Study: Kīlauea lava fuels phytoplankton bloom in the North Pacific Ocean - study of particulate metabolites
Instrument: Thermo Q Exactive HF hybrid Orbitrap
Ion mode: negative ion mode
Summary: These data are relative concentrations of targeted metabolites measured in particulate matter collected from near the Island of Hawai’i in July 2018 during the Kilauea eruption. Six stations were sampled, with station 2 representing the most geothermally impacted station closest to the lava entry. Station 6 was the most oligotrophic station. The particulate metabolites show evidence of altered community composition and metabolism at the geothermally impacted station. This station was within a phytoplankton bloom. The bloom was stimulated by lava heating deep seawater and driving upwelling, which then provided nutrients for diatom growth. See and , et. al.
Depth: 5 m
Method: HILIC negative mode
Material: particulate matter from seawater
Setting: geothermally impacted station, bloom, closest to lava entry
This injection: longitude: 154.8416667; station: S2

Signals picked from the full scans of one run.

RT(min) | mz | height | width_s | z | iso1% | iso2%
0.25 | 256.236 | 3.5e5 | 129 | - | - | -
0.25 | 172.007 | 1.1e5 | 8 | - | - | -
0.25 | 337.051 | 8.5e4 | 8 | - | - | -
0.25 | 151.039 | 7.9e4 | 11 | - | - | -
0.25 | 211.282 | 7.5e4 | 8 | - | - | -
0.27 | 61.002 | 3.8e5 | 9 | - | - | -
0.27 | 272.884 | 3.6e5 | 27 | - | - | -
0.27 | 60.957 | 1.8e5 | 25 | - | - | -
0.27 | 192.911 | 1.4e5 | 18 | - | - | -
0.27 | 60.974 | 1.0e5 | 12 | - | - | -
0.27 | 118.941 | 8.8e4 | 7 | - | - | -
0.27 | 96.984 | 6.9e4 | 18 | - | - | -
0.29 | 242.873 | 3.0e5 | 76 | - | - | -
0.29 | 60.966 | 1.7e5 | 11 | - | - | -
0.29 | 273.884 | 1.1e5 | 26 | - | - | -
0.30 | 227.817 | 1.2e5 | 12 | - | - | -
0.30 | 72.008 | 8.8e4 | 9 | - | - | -
0.34 | 109.040 | 3.4e5 | 5 | - | - | -
0.34 | 107.035 | 3.1e5 | 7 | - | - | -
0.34 | 91.029 | 1.3e5 | 7 | - | - | -
0.35 | 61.027 | 2.0e5 | 20 | - | - | -
0.35 | 96.008 | 7.1e4 | 14 | - | - | -
0.38 | 129.055 | 5.5e4 | 17 | - | - | -
0.40 | 227.812 | 1.3e5 | 12 | - | - | -
0.43 | 60.974 | 1.2e5 | 13 | - | - | -
0.43 | 238.109 | 9.7e4 | 13 | - | - | -
0.43 | 212.132 | 7.0e4 | 5 | - | - | -
0.43 | 85.998 | 6.8e4 | 5 | - | - | -
0.45 | 61.017 | 3.6e5 | 5 | - | - | -
0.46 | 109.941 | 1.0e5 | 11 | - | - | -
0.48 | 235.954 | 9.6e4 | 15 | - | - | -
0.48 | 100.039 | 7.1e4 | 8 | - | - | -
0.50 | 239.871 | 2.9e5 | 74 | - | - | -
0.50 | 227.201 | 1.5e5 | 28 | - | - | -
0.50 | 281.249 | 1.1e5 | 8 | - | - | -
0.50 | 426.839 | 9.6e4 | 11 | - | - | -
0.50 | 152.035 | 6.7e4 | 9 | - | - | -
0.51 | 311.169 | 7.9e4 | 20 | - | - | -
0.53 | 227.807 | 1.2e5 | 8 | - | - | -
0.53 | 206.163 | 9.4e4 | 11 | - | - | -
0.53 | 227.057 | 7.1e4 | 7 | - | - | -
0.53 | 273.077 | 4.8e4 | 9 | - | - | -
0.56 | 234.872 | 3.8e5 | 84 | - | - | -
0.56 | 61.009 | 1.1e5 | 31 | - | - | -
0.56 | 562.875 | 9.8e4 | 8 | - | - | -
0.56 | 164.035 | 7.0e4 | 8 | - | - | -
0.56 | 317.849 | 5.4e4 | 5 | - | - | -
0.58 | 60.974 | 1.5e5 | 38 | - | - | -
0.58 | 232.925 | 8.1e4 | 8 | - | - | -
0.61 | 60.869 | 3.7e5 | 14 | - | - | -
0.61 | 318.849 | 9.7e4 | 36 | - | - | -
0.64 | 107.035 | 3.0e5 | 5 | - | - | -
0.64 | 212.872 | 1.1e5 | 32 | - | - | -
0.64 | 283.629 | 1.0e5 | 57 | - | - | -
0.64 | 96.008 | 7.1e4 | 15 | - | - | -
0.65 | 141.000 | 3.3e5 | 17 | - | - | -
0.65 | 60.966 | 2.7e5 | 13 | - | - | -
0.65 | 60.947 | 2.1e5 | 27 | - | - | -
0.65 | 61.036 | 2.1e5 | 37 | - | - | -
0.65 | 283.638 | 1.5e5 | 181 | - | - | -
0.65 | 84.008 | 1.2e5 | 43 | - | - | -
0.65 | 316.848 | 1.2e5 | 15 | - | - | -
0.67 | 227.803 | 1.4e5 | 10 | - | - | -
0.69 | 235.121 | 1.6e5 | 15 | - | - | -
0.72 | 60.869 | 3.5e5 | 7 | - | - | -
0.72 | 211.282 | 1.2e5 | 27 | - | - | -
0.72 | 82.953 | 6.2e4 | 13 | - | - | -
0.74 | 227.800 | 1.4e5 | 9 | - | - | -
0.75 | 61.009 | 1.4e5 | 54 | - | - | -
0.75 | 85.998 | 1.0e5 | 56 | - | - | -
0.75 | 164.035 | 7.2e4 | 11 | - | - | -
0.77 | 135.035 | 6.1e4 | 10 | - | - | -
0.78 | 336.328 | 2.1e5 | 22 | - | - | -
0.80 | 61.001 | 3.7e5 | 6 | - | - | -
0.80 | 132.867 | 1.0e5 | 41 | - | - | -
0.81 | 473.283 | 1.2e5 | 127 | - | - | -
0.81 | 89.023 | 1.1e5 | 63 | - | - | -
0.81 | 281.249 | 9.5e4 | 39 | - | - | -
0.81 | 87.008 | 8.2e4 | 17 | - | - | -
0.83 | 134.864 | 7.0e4 | 13 | - | - | -
0.84 | 205.159 | 3.9e5 | 117 | - | - | -
0.86 | 148.112 | 1.1e5 | 34 | - | - | -
0.86 | 233.154 | 9.1e4 | 16 | - | - | -
0.86 | 366.036 | 8.8e4 | 8 | - | - | -
0.88 | 60.870 | 3.5e5 | 16 | - | - | -
0.88 | 426.839 | 6.6e4 | 8 | - | - | -
0.89 | 227.794 | 1.2e5 | 20 | - | - | -
0.89 | 60.974 | 1.2e5 | 8 | - | - | -
0.91 | 206.046 | 1.2e5 | 44 | - | - | -
0.92 | 60.967 | 2.3e5 | 12 | - | - | -
0.94 | 167.053 | 7.9e4 | 8 | - | - | -
0.94 | 265.148 | 7.6e4 | 6 | - | - | -
0.95 | 355.099 | 8.3e4 | 11 | - | - | -
0.97 | 562.875 | 1.2e5 | 60 | - | - | -
0.99 | 173.957 | 1.2e5 | 48 | - | - | -
0.99 | 239.113 | 6.0e4 | 7 | - | - | -
1.00 | 60.957 | 2.1e5 | 81 | - | - | -
1.03 | 165.019 | 1.0e5 | 8 | - | - | -
1.03 | 117.091 | 9.4e4 | 37 | - | - | -
1.03 | 325.185 | 6.0e4 | 12 | - | - | -
1.05 | 64.000 | 8.7e4 | 7 | - | - | -
1.05 | 273.884 | 6.3e4 | 16 | - | - | -
1.06 | 79.956 | 1.0e5 | 11 | - | - | -
1.08 | 109.941 | 9.8e4 | 36 | - | - | -
1.09 | 60.869 | 3.8e5 | 23 | - | - | -
1.09 | 214.080 | 3.4e5 | 13 | - | - | -
1.09 | 61.027 | 2.4e5 | 40 | - | - | -
1.11 | 249.970 | 2.4e5 | 100 | - | - | -
1.11 | 155.946 | 7.7e4 | 12 | - | - | -
1.13 | 109.040 | 3.5e5 | 6 | - | - | -
1.13 | 426.839 | 7.4e4 | 15 | - | - | -
1.16 | 124.990 | 6.7e4 | 8 | - | - | -
1.17 | 96.984 | 1.2e5 | 24 | - | - | -
1.19 | 227.788 | 1.2e5 | 15 | - | - | -
1.19 | 194.940 | 9.5e4 | 48 | - | - | -
1.19 | 355.099 | 6.4e4 | 5 | - | - | -
1.20 | 346.872 | 9.7e4 | 57 | - | - | -
1.20 | 283.629 | 9.3e4 | 26 | - | - | -
1.20 | 366.036 | 9.0e4 | 24 | - | - | -
1.20 | 112.984 | 5.5e4 | 8 | - | - | -
1.22 | 60.974 | 1.2e5 | 18 | - | - | -
1.22 | 235.954 | 1.2e5 | 52 | - | - | -
1.22 | 60.979 | 1.1e5 | 31 | - | - | -
1.22 | 292.892 | 6.6e4 | 7 | - | - | -
1.22 | 115.039 | 5.7e4 | 8 | - | - | -
1.24 | 86.024 | 1.0e5 | 23 | - | - | -
1.24 | 268.072 | 8.0e4 | 32 | - | - | -
1.24 | 127.896 | 6.5e4 | 10 | - | - | -
1.24 | 100.039 | 5.0e4 | 8 | - | - | -
1.25 | 214.080 | 3.1e5 | 7 | - | - | -
1.25 | 60.967 | 2.0e5 | 14 | - | - | -
1.25 | 117.018 | 8.3e4 | 33 | - | - | -
1.25 | 311.169 | 8.2e4 | 6 | - | - | -
1.27 | 79.956 | 1.2e5 | 10 | - | - | -
1.28 | 64.000 | 1.1e5 | 10 | - | - | -
1.31 | 61.027 | 1.7e5 | 7 | - | - | -
1.31 | 152.035 | 9.5e4 | 12 | - | - | -
1.31 | 206.163 | 7.8e4 | 11 | - | - | -
1.31 | 87.008 | 5.8e4 | 7 | - | - | -
1.33 | 232.925 | 1.4e5 | 66 | - | - | -
1.33 | 161.893 | 7.0e4 | 12 | - | - | -
1.33 | 158.892 | 7.0e4 | 13 | - | - | -
1.35 | 233.155 | 1.0e5 | 6 | - | - | -
1.36 | 227.784 | 1.2e5 | 24 | - | - | -
1.36 | 60.980 | 1.1e5 | 7 | - | - | -
1.36 | 174.954 | 7.6e4 | 11 | - | - | -
1.36 | 226.108 | 6.8e4 | 8 | - | - | -
1.38 | 84.008 | 1.2e5 | 123 | - | - | -
1.38 | 128.034 | 6.5e4 | 24 | - | - | -
1.38 | 239.113 | 5.7e4 | 6 | - | - | -
1.39 | 155.946 | 8.0e4 | 15 | - | - | -
1.41 | 284.268 | 2.9e5 | 129 | - | - | -
1.42 | 61.010 | 1.3e5 | 25 | - | - | -
1.44 | 117.928 | 3.0e5 | 57 | - | - | -
1.44 | 208.934 | 1.3e5 | 26 | - | - | -
1.44 | 60.974 | 1.3e5 | 7 | - | - | -
1.46 | 86.024 | 6.0e4 | 4 | - | - | -
1.47 | 311.169 | 1.1e5 | 20 | - | - | -
1.49 | 317.140 | 3.2e5 | 6 | - | - | -
1.49 | 265.148 | 3.0e5 | 7 | - | - | -
1.49 | 82.953 | 7.0e4 | 8 | - | - | -
1.50 | 339.164 | 1.7e5 | 6 | - | - | -
1.50 | 307.158 | 1.3e5 | 8 | - | - | -
1.50 | 164.035 | 1.0e5 | 36 | - | - | -
1.50 | 134.960 | 7.0e4 | 11 | - | - | -
1.50 | 281.249 | 6.5e4 | 10 | - | - | -
1.52 | 325.148 | 3.9e5 | 6 | - | - | -
1.52 | 283.101 | 1.8e5 | 4 | - | - | -
1.52 | 323.154 | 8.2e4 | 5 | - | - | -
1.53 | 311.133 | 2.2e5 | 6 | - | - | -
1.53 | 61.036 | 1.8e5 | 16 | - | - | -
1.53 | 60.947 | 1.6e5 | 13 | - | - | -
1.53 | 327.164 | 1.3e5 | 5 | - | - | -
1.53 | 152.035 | 8.3e4 | 33 | - | - | -
1.55 | 281.143 | 2.7e5 | 5 | - | - | -
1.55 | 60.957 | 1.9e5 | 19 | - | - | -
1.55 | 269.086 | 1.2e5 | 5 | - | - | -
1.55 | 247.101 | 1.2e5 | 4 | - | - | -
1.57 | 195.139 | 2.0e5 | 6 | - | - | -
1.57 | 533.224 | 1.5e5 | 6 | - | - | -
1.57 | 355.159 | 1.5e5 | 5 | - | - | -
1.57 | 330.138 | 9.9e4 | 5 | - | - | -
1.57 | 79.956 | 8.2e4 | 16 | - | - | -
1.57 | 325.185 | 6.2e4 | 7 | - | - | -
1.58 | 373.181 | 3.7e5 | 6 | - | - | -
1.58 | 61.017 | 3.7e5 | 11 | - | - | -
1.58 | 60.967 | 2.1e5 | 20 | - | - | -
1.58 | 141.001 | 2.0e5 | 45 | - | - | -
1.58 | 227.201 | 1.9e5 | 11 | - | - | -
1.58 | 317.213 | 1.7e5 | 7 | - | - | -
1.58 | 236.096 | 1.4e5 | 4 | - | - | -
1.58 | 255.070 | 1.2e5 | 5 | - | - | -
1.58 | 313.148 | 1.0e5 | 5 | - | - | -
1.58 | 117.091 | 7.0e4 | 8 | - | - | -
1.60 | 361.181 | 3.2e5 | 7 | - | - | -
1.60 | 60.967 | 2.3e5 | 21 | - | - | -
1.60 | 338.239 | 1.8e5 | 6 | - | - | -
1.60 | 194.061 | 1.7e5 | 6 | - | - | -
1.61 | 309.171 | 3.7e5 | 7 | - | - | -
1.61 | 134.894 | 2.3e5 | 17 | - | - | -
1.61 | 221.155 | 1.7e5 | 5 | - | - | -
1.61 | 447.188 | 1.3e5 | 6 | - | - | -
1.61 | 280.265 | 1.1e5 | 26 | - | - | -
1.61 | 225.186 | 1.1e5 | 5 | - | - | -
1.61 | 359.223 | 1.0e5 | 6 | - | - | -
1.61 | 249.186 | 9.9e4 | 4 | - | - | -
1.61 | 233.155 | 9.2e4 | 16 | - | - | -
1.61 | 159.893 | 9.1e4 | 18 | - | - | -
1.61 | 129.091 | 8.9e4 | 12 | - | - | -
1.61 | 207.139 | 8.0e4 | 8 | - | - | -
1.61 | 211.282 | 7.9e4 | 5 | - | - | -
1.61 | 85.998 | 7.8e4 | 11 | - | - | -
1.61 | 239.113 | 6.1e4 | 10 | - | - | -
1.63 | 103.039 | 2.8e5 | 39 | - | - | -
1.63 | 385.174 | 2.5e5 | 6 | - | - | -
1.63 | 229.144 | 2.0e5 | 5 | - | - | -
1.63 | 236.106 | 1.6e5 | 5 | - | - | -
1.63 | 227.780 | 1.4e5 | 22 | - | - | -
1.63 | 257.176 | 1.1e5 | 20 | - | - | -
1.63 | 279.161 | 7.0e4 | 9 | - | - | -
1.64 | 383.177 | 3.4e5 | 7 | - | - | -
1.64 | 311.223 | 2.5e5 | 8 | - | - | -
1.64 | 331.192 | 1.5e5 | 8 | - | - | -
1.64 | 241.054 | 1.4e5 | 4 | - | - | -
1.64 | 325.203 | 1.2e5 | 12 | - | - | -
1.64 | 197.154 | 1.1e5 | 11 | - | - | -
1.66 | 163.061 | 1.6e5 | 6 | - | - | -
1.66 | 61.009 | 1.3e5 | 27 | - | - | -
1.66 | 187.053 | 1.1e5 | 5 | - | - | -
1.66 | 305.177 | 7.9e4 | 5 | - | - | -
1.67 | 185.154 | 3.2e5 | 6 | - | - | -
1.67 | 401.088 | 3.0e5 | 5 | - | - | -
1.67 | 309.208 | 1.8e5 | 11 | - | - | -
1.67 | 215.165 | 1.4e5 | 5 | - | - | -
1.67 | 247.134 | 1.3e5 | 6 | - | - | -
1.67 | 256.086 | 1.1e5 | 46 | - | - | -
1.67 | 249.150 | 1.1e5 | 7 | - | - | -
1.67 | 201.149 | 1.0e5 | 10 | - | - | -
1.67 | 337.239 | 1.0e5 | 7 | - | - | -
1.67 | 255.160 | 9.6e4 | 11 | - | - | -
1.67 | 206.046 | 8.6e4 | 33 | - | - | -
1.67 | 323.223 | 8.2e4 | 6 | - | - | -
1.67 | 428.838 | 5.9e4 | 9 | - | - | -
1.69 | 318.139 | 1.8e5 | 6 | - | - | -
1.69 | 253.181 | 1.7e5 | 6 | - | - | -
1.69 | 227.165 | 1.5e5 | 4 | - | - | -
1.69 | 347.187 | 1.3e5 | 10 | - | - | -
1.69 | 227.776 | 1.2e5 | 22 | - | - | -
1.69 | 281.176 | 9.8e4 | 10 | - | - | -
1.69 | 323.186 | 5.5e4 | 9 | - | - | -
1.71 | 311.187 | 2.8e5 | 6 | - | - | -
1.71 | 61.027 | 2.0e5 | 21 | - | - | -
1.71 | 315.254 | 1.7e5 | 7 | - | - | -
1.71 | 251.165 | 7.1e4 | 4 | - | - | -
1.72 | 285.208 | 3.6e5 | 9 | - | - | -
1.72 | 60.869 | 3.5e5 | 8 | - | - | -
1.72 | 547.223 | 1.9e5 | 6 | - | - | -
1.72 | 283.192 | 1.8e5 | 12 | - | - | -
1.72 | 227.038 | 1.6e5 | 4 | - | - | -
1.74 | 209.154 | 2.5e5 | 7 | - | - | -
1.74 | 397.156 | 2.3e5 | 6 | - | - | -
1.74 | 327.218 | 2.1e5 | 10 | - | - | -
1.74 | 249.032 | 1.9e5 | 4 | - | - | -
1.74 | 243.197 | 1.8e5 | 7 | - | - | -
1.74 | 60.975 | 1.1e5 | 17 | - | - | -
1.74 | 426.839 | 7.0e4 | 15 | - | - | -
1.74 | 109.941 | 6.8e4 | 11 | - | - | -
1.75 | 165.040 | 2.0e5 | 5 | - | - | -
1.75 | 349.203 | 1.8e5 | 7 | - | - | -
1.75 | 195.051 | 1.4e5 | 5 | - | - | -
1.75 | 433.133 | 8.5e4 | 6 | - | - | -
1.75 | 211.134 | 7.5e4 | 6 | - | - | -
1.75 | 206.078 | 6.9e4 | 5 | - | - | -
1.75 | 115.039 | 6.0e4 | 5 | - | - | -
1.77 | 187.134 | 3.6e5 | 7 | - | - | -
1.77 | 399.153 | 1.4e5 | 5 | - | - | -
1.77 | 213.150 | 1.3e5 | 10 | - | - | -
1.77 | 435.130 | 1.2e5 | 5 | - | - | -
1.79 | 173.118 | 3.6e5 | 6 | - | - | -
1.79 | 365.210 | 1.9e5 | 6 | - | - | -
1.79 | 287.223 | 1.3e5 | 13 | - | - | -
1.80 | 89.042 | 3.5e5 | 6 | - | - | -
1.80 | 313.239 | 2.6e5 | 15 | - | - | -
1.80 | 132.867 | 8.8e4 | 46 | - | - | -
1.82 | 123.901 | 2.7e5 | 52 | - | - | -
1.82 | 229.181 | 1.3e5 | 5 | - | - | -
1.82 | 88.003 | 9.6e4 | 45 | - | - | -
1.83 | 60.870 | 3.3e5 | 7 | - | - | -
1.83 | 83.024 | 2.8e5 | 9 | - | - | -
1.83 | 82.953 | 8.9e4 | 18 | - | - | -
1.83 | 191.108 | 8.1e4 | 4 | - | - | -
1.83 | 72.992 | 7.9e4 | 14 | - | - | -
1.85 | 302.144 | 2.9e5 | 6 | - | - | -
1.85 | 199.134 | 1.4e5 | 10 | - | - | -
1.85 | 305.082 | 1.3e5 | 8 | - | - | -
1.85 | 265.148 | 8.8e4 | 13 | - | - | -
1.87 | 479.791 | 1.9e5 | 7 | - | - | -
1.87 | 281.249 | 9.5e4 | 11 | - | - | -
1.87 | 148.112 | 9.3e4 | 15 | - | - | -
1.88 | 168.050 | 2.8e5 | 19 | - | - | -
1.88 | 207.103 | 1.8e5 | 6 | - | - | -
1.88 | 183.102 | 1.8e5 | 7 | - | - | -
1.88 | 351.218 | 1.3e5 | 13 | - | - | -
1.88 | 86.024 | 8.5e4 | 9 | - | - | -
1.88 | 283.156 | 7.3e4 | 6 | - | - | -
1.88 | 211.282 | 5.5e4 | 11 | - | - | -
1.91 | 213.023 | 2.7e5 | 5 | - | - | -
1.91 | 215.165 | 2.1e5 | 5 | - | - | -
1.91 | 159.102 | 2.1e5 | 5 | - | - | -
1.91 | 60.947 | 2.0e5 | 26 | - | - | -
1.91 | 278.143 | 1.9e5 | 5 | - | - | -
1.91 | 61.036 | 1.7e5 | 35 | - | - | -
1.91 | 79.956 | 1.2e5 | 8 | - | - | -
1.91 | 112.985 | 6.3e4 | 7 | - | - | -
1.93 | 61.002 | 3.3e5 | 10 | - | - | -
1.93 | 185.118 | 1.1e5 | 12 | - | - | -
1.93 | 238.109 | 9.6e4 | 38 | - | - | -
1.93 | 235.954 | 7.0e4 | 10 | - | - | -
1.95 | 225.113 | 9.1e4 | 4 | - | - | -
1.95 | 141.091 | 6.9e4 | 7 | - | - | -
1.95 | 87.008 | 6.5e4 | 16 | - | - | -
1.96 | 325.187 | 1.5e5 | 5 | - | - | -
1.96 | 348.870 | 9.5e4 | 18 | - | - | -
1.96 | 399.204 | 6.6e4 | 7 | - | - | -
1.98 | 222.791 | 2.5e5 | 6 | - | - | -
1.98 | 60.967 | 2.2e5 | 11 | - | - | -
1.98 | 165.019 | 1.5e5 | 6 | - | - | -
1.98 | 193.551 | 1.5e5 | 6 | - | - | -
1.99 | 61.027 | 2.0e5 | 31 | - | - | -
1.99 | 178.839 | 1.4e5 | 6 | - | - | -
1.99 | 392.847 | 1.4e5 | 7 | - | - | -
1.99 | 390.848 | 1.3e5 | 4 | - | - | -
1.99 | 136.891 | 8.1e4 | 15 | - | - | -
1.99 | 250.145 | 7.0e4 | 10 | - | - | -
1.99 | 268.072 | 6.8e4 | 17 | - | - | -
2.01 | 178.843 | 3.8e5 | 6 | - | - | -
2.01 | 180.840 | 3.4e5 | 6 | - | - | -
2.01 | 243.172 | 1.6e5 | 7 | - | - | -
2.01 | 224.790 | 1.3e5 | 8 | - | - | -
2.01 | 383.882 | 1.2e5 | 6 | - | - | -
2.01 | 281.161 | 1.1e5 | 4 | - | - | -
2.03 | 220.793 | 9.1e4 | 7 | - | - | -
2.04 | 185.027 | 3.5e5 | 7 | - | - | -
2.04 | 201.149 | 1.9e5 | 5 | - | - | -
2.04 | 107.035 | 1.0e5 | 33 | - | - | -
2.06 | 60.979 | 1.1e5 | 7 | - | - | -
2.06 | 135.044 | 6.5e4 | 4 | - | - | -
2.07 | 60.957 | 1.6e5 | 11 | - | - | -
2.09 | 112.985 | 1.2e5 | 6 | - | - | -
2.09 | 156.066 | 5.5e4 | 6 | - | - | -
2.10 | 106.040 | 3.7e5 | 8 | - | - | -
2.10 | 61.017 | 3.4e5 | 18 | - | - | -
2.10 | 145.086 | 2.8e5 | 6 | - | - | -
2.10 | 61.003 | 1.5e5 | 6 | - | - | -
2.10 | 173.957 | 1.1e5 | 11 | - | - | -
2.10 | 235.954 | 7.2e4 | 9 | - | - | -
2.12 | 347.244 | 2.4e5 | 8 | - | - | -
2.12 | 60.975 | 1.2e5 | 29 | - | - | -
2.12 | 61.011 | 1.2e5 | 15 | - | - | -
2.12 | 78.966 | 1.1e5 | 113 | - | - | -
2.13 | 60.974 | 1.3e5 | 32 | - | - | -
2.17 | 60.870 | 2.8e5 | 4 | - | - | -
2.17 | 61.027 | 2.1e5 | 5 | - | - | -
2.17 | 79.956 | 6.9e4 | 13 | - | - | -
2.20 | 154.087 | 2.5e5 | 10 | - | - | -
2.20 | 138.019 | 2.1e5 | 8 | - | - | -
2.20 | 163.076 | 1.6e5 | 15 | - | - | -
2.20 | 229.156 | 1.2e5 | 7 | - | - | -
2.20 | 156.996 | 1.1e5 | 40 | - | - | -
2.21 | 187.133 | 2.8e5 | 5 | - | - | -
2.21 | 137.024 | 2.5e5 | 4 | - | - | -
2.21 | 158.008 | 2.3e5 | 29 | - | - | -
2.21 | 129.055 | 2.2e5 | 6 | - | - | -
2.21 | 60.966 | 1.5e5 | 11 | - | - | -
2.23 | 199.097 | 1.7e5 | 13 | - | - | -
2.23 | 72.992 | 1.2e5 | 25 | - | - | -
2.23 | 151.039 | 1.1e5 | 9 | - | - | -
2.23 | 152.035 | 1.0e5 | 8 | - | - | -
2.25 | 171.012 | 3.3e5 | 4 | - | - | -
2.25 | 343.213 | 1.8e5 | 24 | - | - | -
2.25 | 183.102 | 1.5e5 | 7 | - | - | -
2.25 | 227.772 | 1.3e5 | 32 | - | - | -
2.25 | 149.060 | 1.3e5 | 8 | - | - | -
2.25 | 300.193 | 1.1e5 | 8 | - | - | -
2.25 | 426.839 | 9.4e4 | 22 | - | - | -
2.25 | 238.109 | 9.3e4 | 16 | - | - | -
2.25 | 281.249 | 6.3e4 | 7 | - | - | -
2.25 | 167.053 | 6.1e4 | 8 | - | - | -
2.26 | 75.961 | 1.4e5 | 4 | - | - | -
2.26 | 297.135 | 1.2e5 | 6 | - | - | -
2.26 | 61.010 | 1.1e5 | 7 | - | - | -
2.26 | 170.082 | 1.1e5 | 12 | - | - | -
2.26 | 164.035 | 1.0e5 | 70 | - | - | -
2.26 | 330.204 | 7.5e4 | 6 | - | - | -
2.26 | 345.229 | 6.5e4 | 6 | - | - | -
2.28 | 60.870 | 3.4e5 | 8 | - | - | -
2.28 | 243.124 | 1.9e5 | 5 | - | - | -
2.28 | 187.097 | 1.9e5 | 4 | - | - | -
2.28 | 327.218 | 1.4e5 | 4 | - | - | -
2.28 | 127.050 | 1.3e5 | 8 | - | - | -
